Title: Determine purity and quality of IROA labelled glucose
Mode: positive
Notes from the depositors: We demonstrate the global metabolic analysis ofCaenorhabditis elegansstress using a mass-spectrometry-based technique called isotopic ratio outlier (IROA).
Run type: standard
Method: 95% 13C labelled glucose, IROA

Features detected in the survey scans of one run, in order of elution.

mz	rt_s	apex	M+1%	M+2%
182.978	10	1.8e5	-	-
129.102	10	1.8e5	-	-
194.944	11	2.1e5	-	-
149.060	11	2.0e5	-	-
240.952	11	1.6e5	-	-
282.910	11	3.5e5	-	-
179.493	12	1.5e5	-	-
141.953	12	3.8e5	-	-
303.884	13	1.7e5	-	-
154.998	13	1.8e5	-	-
241.884	14	4.1e5	-	-
249.957	14	2.8e5	-	-
141.974	14	1.6e5	-	-
159.948	14	1.5e5	-	-
169.159	14	1.6e5	-	-
141.966	15	1.5e5	-	-
209.981	16	1.8e5	-	-
98.956	16	1.5e5	-	-
100.014	17	2.0e5	-	-
355.070	17	1.9e5	-	-
100.014	17	1.8e5	-	-
182.978	18	1.6e5	-	-
141.970	19	2.0e5	-	-
437.346	20	1.7e5	-	-
171.174	21	1.7e5	-	-
141.941	22	2.5e5	-	-
141.978	22	5.8e5	-	-
153.055	23	2.6e5	-	-
194.175	23	1.7e5	-	-
113.968	23	1.5e5	-	-
174.985	25	2.2e5	-	-
183.081	26	1.8e5	-	-
141.966	26	1.8e5	-	-
125.961	26	2.2e5	-	-
164.115	26	1.9e5	-	-
99.014	27	5.0e5	-	-
141.978	27	6.2e5	-	-
519.139	27	1.8e5	-	-
100.014	27	1.5e5	-	-
146.961	28	7.0e5	-	-
226.955	29	2.7e5	-	-
84.045	30	2.0e5	-	-
246.170	30	1.8e5	-	-
169.998	30	1.5e5	-	-
141.943	30	1.9e5	-	-
100.014	30	1.6e5	-	-
99.014	30	4.3e5	-	-
121.971	31	1.5e5	-	-
115.964	31	1.7e6	-	-
141.978	31	6.0e5	-	-
141.941	31	2.7e5	-	-
142.004	31	1.9e5	-	-
99.014	32	3.8e5	-	-
126.956	32	2.5e5	-	-
199.988	32	6.5e5	-	-
141.954	33	3.3e5	-	-
163.940	33	1.6e5	-	-
99.014	33	4.2e5	-	-
100.014	33	1.7e5	-	-
208.191	34	2.2e5	-	-
141.970	34	2.0e5	-	-
143.143	34	1.6e5	-	-
149.977	34	1.5e5	-	-
141.954	35	3.2e5	-	-
117.935	35	1.8e5	-	-
131.967	36	1.6e5	-	-
99.014	36	4.3e5	-	-
145.134	36	2.2e5	-	-
176.972	36	1.4e6	-	-
141.941	37	2.4e5	-	-
208.944	37	2.8e5	-	-
169.977	38	3.6e5	-	-
186.956	38	1.0e6	-	-
141.954	38	4.4e5	-	-
180.159	38	3.6e5	-	-
436.342	38	5.5e5	-	-
236.939	38	3.1e5	-	-
141.953	39	3.3e5	-	-
141.942	39	2.4e5	-	-
99.014	39	5.0e5	-	-
73.532	40	1.7e6	-	-
130.159	40	2.0e5	-	-
213.160	40	1.9e5	-	-
94.546	40	9.3e5	-	-
146.982	40	3.0e5	-	-
74.033	41	1.5e6	-	-
79.517	41	1.3e6	-	-
91.045	41	1.2e6	-	-
233.967	41	4.5e5	-	-
251.929	41	4.3e5	-	-
227.944	41	3.8e5	-	-
210.951	41	3.6e5	-	-
235.952	41	3.1e5	-	-
243.922	41	3.1e5	-	-
96.535	41	3.3e5	-	-
301.132	41	2.3e5	-	-
186.061	41	1.8e5	-	-
101.026	42	1.5e6	-	-
88.525	42	1.1e6	-	-
125.981	42	9.3e5	-	-
131.019	42	6.3e5	-	-
237.908	42	5.6e5	-	-
244.947	42	4.8e5	-	-
113.010	42	4.4e5	-	-
225.911	42	3.9e5	-	-
142.978	42	3.7e5	-	-
125.980	42	3.5e5	-	-
89.524	42	3.5e5	-	-
71.531	42	2.7e5	-	-
147.025	42	2.6e5	-	-
130.023	42	1.5e6	-	-
91.528	42	5.8e5	-	-
219.898	42	4.8e5	-	-
125.994	42	4.7e5	-	-
228.914	42	4.5e5	-	-
187.082	42	3.6e5	-	-
125.976	42	3.5e5	-	-
210.903	42	3.4e5	-	-
100.991	42	2.3e5	-	-
74.033	42	2.1e6	-	-
94.547	42	1.7e6	-	-
79.517	42	1.6e6	-	-
111.039	42	1.4e6	-	-
108.549	42	1.1e6	-	-
71.530	42	8.3e5	-	-
102.533	42	6.4e5	-	-
101.528	42	6.3e5	-	-
72.081	42	5.1e5	-	-
92.026	42	4.7e5	-	-
279.924	42	3.8e5	-	-
169.094	42	3.8e5	-	-
267.013	42	3.4e5	-	-
115.047	42	3.0e5	-	-
184.028	42	2.7e5	-	-
91.524	42	1.9e6	-	-
80.016	42	1.8e6	-	-
104.031	42	1.1e6	-	-
145.993	42	6.8e5	-	-
141.051	42	6.1e5	-	-
114.988	42	3.8e5	-	-
84.038	43	1.4e6	-	-
118.035	43	1.2e6	-	-
124.041	43	9.9e5	-	-
108.039	43	9.0e5	-	-
162.007	43	8.7e5	-	-
171.006	43	7.3e5	-	-
179.023	43	7.0e5	-	-
220.981	43	6.9e5	-	-
148.027	43	6.6e5	-	-
142.035	43	6.6e5	-	-
132.903	43	6.3e5	-	-
179.096	43	6.3e5	-	-
147.516	43	5.9e5	-	-
120.057	43	5.9e5	-	-
121.029	43	5.7e5	-	-
158.012	43	5.6e5	-	-
260.924	43	5.4e5	-	-
219.054	43	4.9e5	-	-
174.025	43	4.9e5	-	-
92.024	43	4.4e5	-	-
89.545	43	4.3e5	-	-
265.903	43	3.9e5	-	-
256.908	43	3.0e5	-	-
170.091	43	2.8e5	-	-
74.531	43	2.4e6	-	-
146.996	43	2.4e6	-	-
79.517	43	2.1e6	-	-
99.034	43	2.0e6	-	-
84.012	43	1.8e6	-	-
96.531	43	1.7e6	-	-
88.525	43	1.6e6	-	-
156.014	43	1.5e6	-	-
134.992	43	1.5e6	-	-
127.003	43	1.4e6	-	-
104.524	43	1.4e6	-	-
147.990	43	1.4e6	-	-
74.034	43	1.2e6	-	-
71.011	43	1.2e6	-	-
328.898	43	1.1e6	-	-
265.015	43	1.1e6	26	-
70.512	43	1.0e6	-	-
144.992	43	1.0e6	-	-
97.534	43	9.1e5	-	-
94.521	43	7.8e5	-	-
149.953	43	7.7e5	-	-
132.489	43	7.5e5	-	-
84.011	43	6.7e5	-	-
126.555	43	6.7e5	-	-
107.001	43	6.4e5	-	-
106.004	43	6.4e5	-	-
88.521	43	6.3e5	-	-
163.045	43	6.1e5	-	-
94.534	43	5.8e5	-	-
132.998	43	5.5e5	-	-
202.039	43	5.2e5	-	-
74.008	43	4.9e5	-	-
137.007	43	4.9e5	-	-
175.028	43	4.6e5	-	-
122.547	43	3.8e5	-	-
114.478	43	3.3e5	-	-
170.066	43	3.2e5	-	-
274.950	43	2.9e5	-	-
98.976	43	2.8e5	-	-
220.944	43	2.5e5	-	-
218.984	43	2.3e6	-	-
100.033	43	2.1e6	-	-
248.900	43	1.5e6	-	-
72.029	43	1.1e6	-	-
126.984	43	1.0e6	-	-
78.521	43	1.0e6	-	-
203.059	43	8.5e5	-	-
143.002	43	8.4e5	-	-
124.500	43	8.3e5	-	-
90.020	43	8.2e5	-	-
80.518	43	8.1e5	-	-
280.993	43	8.0e5	-	-
91.543	43	7.2e5	-	-
93.024	43	6.8e5	-	-
369.925	43	5.4e5	-	-
200.937	43	5.3e5	-	-
106.042	43	4.8e5	-	-
225.986	43	4.7e5	-	-
80.517	43	4.5e5	-	-
139.018	43	4.2e5	-	-
95.031	43	3.8e5	-	-
153.948	43	3.4e5	-	-
112.979	43	3.2e5	-	-
145.017	43	3.2e5	-	-
165.007	43	2.8e5	-	-
93.016	44	2.3e6	-	-
271.916	44	2.2e6	-	-
273.955	44	1.7e6	-	-
88.953	44	1.7e6	-	-
130.966	44	1.6e6	-	-
86.026	44	1.4e6	-	-
230.890	44	1.3e6	-	-
218.910	44	9.6e5	-	-
346.908	44	9.0e5	-	-
219.984	44	7.5e5	-	-
123.484	44	7.3e5	-	-
106.964	44	6.1e5	-	-
133.976	44	5.2e5	-	-
259.937	44	5.2e5	-	-
188.918	44	4.6e5	-	-
90.029	44	4.6e5	-	-
270.919	44	4.2e5	-	-
116.002	44	3.8e5	-	-
247.904	44	3.5e5	-	-
95.546	44	3.1e5	-	-
302.898	44	1.8e5	-	-
362.886	44	1.5e6	-	-
474.834	44	1.1e6	-	-
458.856	44	9.0e5	-	-
236.921	44	8.1e5	-	-
385.902	44	6.2e5	-	-
296.971	44	4.9e5	-	-
318.876	44	4.9e5	-	-
190.979	44	3.2e5	-	-
185.023	44	3.1e5	-	-
350.893	45	2.3e6	-	-
122.058	45	1.6e6	-	-
186.963	45	1.3e6	-	-
266.927	45	1.1e6	-	-
334.915	45	1.0e6	-	-
412.863	45	7.2e5	-	-
284.938	45	6.1e5	-	-
178.974	45	5.9e5	-	-
175.455	45	5.4e5	-	-
177.958	45	5.0e5	-	-
480.851	45	4.9e5	-	-
198.471	45	4.4e5	-	-
300.915	45	4.0e5	-	-
470.890	45	3.7e5	-	-
204.957	45	2.2e6	-	-
170.958	45	2.0e6	-	-
418.880	45	1.2e6	-	-
486.867	45	7.8e5	-	-
193.974	45	7.7e5	-	-
402.902	45	6.2e5	-	-
257.924	45	3.8e5	-	-
345.898	45	3.7e5	-	-
622.842	45	3.5e5	-	-
206.955	45	3.0e5	-	-
224.928	45	2.0e5	-	-
272.944	45	2.1e6	14	16
185.115	45	1.6e6	10	-
171.099	45	1.5e6	-	-
492.884	45	1.2e6	-	-
340.932	45	8.1e5	-	-
560.872	45	7.6e5	-	-
408.919	45	6.9e5	-	-
696.846	45	5.7e5	-	-
279.906	45	4.7e5	-	-
200.932	45	4.3e5	-	-
256.890	45	4.3e5	-	-
297.917	45	3.9e5	-	-
274.900	45	3.8e5	-	-
458.807	45	3.2e5	-	-
764.833	45	3.1e5	-	-
236.907	45	2.9e5	-	-
476.907	45	2.8e5	-	-
213.146	45	2.7e5	-	-
290.890	45	2.6e5	-	-
544.895	45	2.3e5	-	-
290.899	45	1.6e5	-	-
396.836	46	9.3e5	-	-
464.825	46	6.6e5	-	-
193.131	46	6.5e5	-	-
261.946	46	6.3e5	-	-
628.859	46	6.2e5	-	-
554.794	46	5.9e5	-	-
304.894	46	5.7e5	-	-
486.806	46	5.1e5	-	-
238.930	46	4.6e5	-	-
622.781	46	4.3e5	-	-
215.053	46	4.0e5	-	-
142.939	46	3.8e5	-	-
324.877	46	3.2e5	-	-
295.878	46	2.7e5	-	-
758.756	46	2.4e5	-	-
440.869	46	2.3e5	-	-
826.743	46	2.2e5	-	-
138.053	46	2.2e5	-	-
83.022	46	1.9e5	-	-
372.882	46	1.9e5	-	-
301.141	46	1.8e5	-	-
223.094	46	2.5e6	-	-
209.078	46	2.4e6	10	-
136.073	46	1.9e6	-	-
402.853	46	1.8e6	-	-
232.908	46	1.8e6	-	-
424.835	46	1.8e6	-	-
492.823	46	1.4e6	-	-
312.884	46	1.4e6	-	-
356.848	46	1.1e6	-	-
560.810	46	9.8e5	-	-
702.864	46	9.4e5	12	-
634.876	46	9.3e5	-	-
628.798	46	7.5e5	-	-
770.851	46	6.4e5	-	-
368.882	46	6.0e5	-	-
185.042	46	5.3e5	-	-
696.786	46	5.3e5	-	-
310.888	46	4.8e5	-	-
99.042	46	4.6e5	-	-
838.838	46	4.3e5	-	-
764.773	46	3.9e5	-	-
191.104	46	3.9e5	-	-
260.912	46	3.2e5	-	-
332.870	46	3.0e5	-	-
832.760	46	2.9e5	-	-
173.094	46	2.8e5	-	-
566.831	46	2.6e5	-	-
360.865	46	2.2e5	-	-
382.847	46	2.1e5	-	-
422.839	46	2.0e5	-	-
597.844	46	2.0e5	-	-
906.826	46	1.9e5	-	-
470.841	46	1.9e5	-	-
634.818	46	1.9e5	-	-
339.842	46	1.7e5	-	-
689.159	46	1.7e5	-	-
498.901	46	2.3e6	-	-
566.889	46	1.4e6	9	-
294.888	46	9.4e5	-	-
195.968	46	6.5e5	-	-
204.919	46	6.3e5	-	-
283.928	46	5.5e5	-	-
237.146	46	4.6e5	-	-
634.764	46	4.1e5	-	-
272.906	46	3.7e5	-	-
92.981	46	3.6e5	-	-
393.083	46	3.5e5	38	-
414.270	46	3.1e5	-	-
452.844	46	2.9e5	-	-
520.832	46	2.7e5	-	-
384.857	46	2.5e5	-	-
160.968	46	2.5e5	-	-
354.852	46	2.4e5	-	-
172.952	46	2.4e5	-	-
340.893	46	1.9e5	-	-
656.807	46	1.8e5	-	-
150.089	46	1.8e5	-	-
540.822	46	1.6e5	-	-
195.099	46	1.6e5	-	-
169.047	47	1.9e6	-	-
364.855	47	8.5e5	-	-
386.837	47	8.4e5	-	-
454.825	47	6.7e5	-	-
476.807	47	5.7e5	-	-
566.776	47	4.8e5	-	-
222.929	47	4.4e5	-	-
512.875	47	4.2e5	-	-
174.938	47	4.1e5	-	-
544.795	47	3.8e5	-	-
316.870	47	3.5e5	-	-
702.751	47	3.3e5	-	-
546.870	47	3.0e5	-	-
155.068	47	3.0e5	-	-
154.942	47	2.5e5	-	-
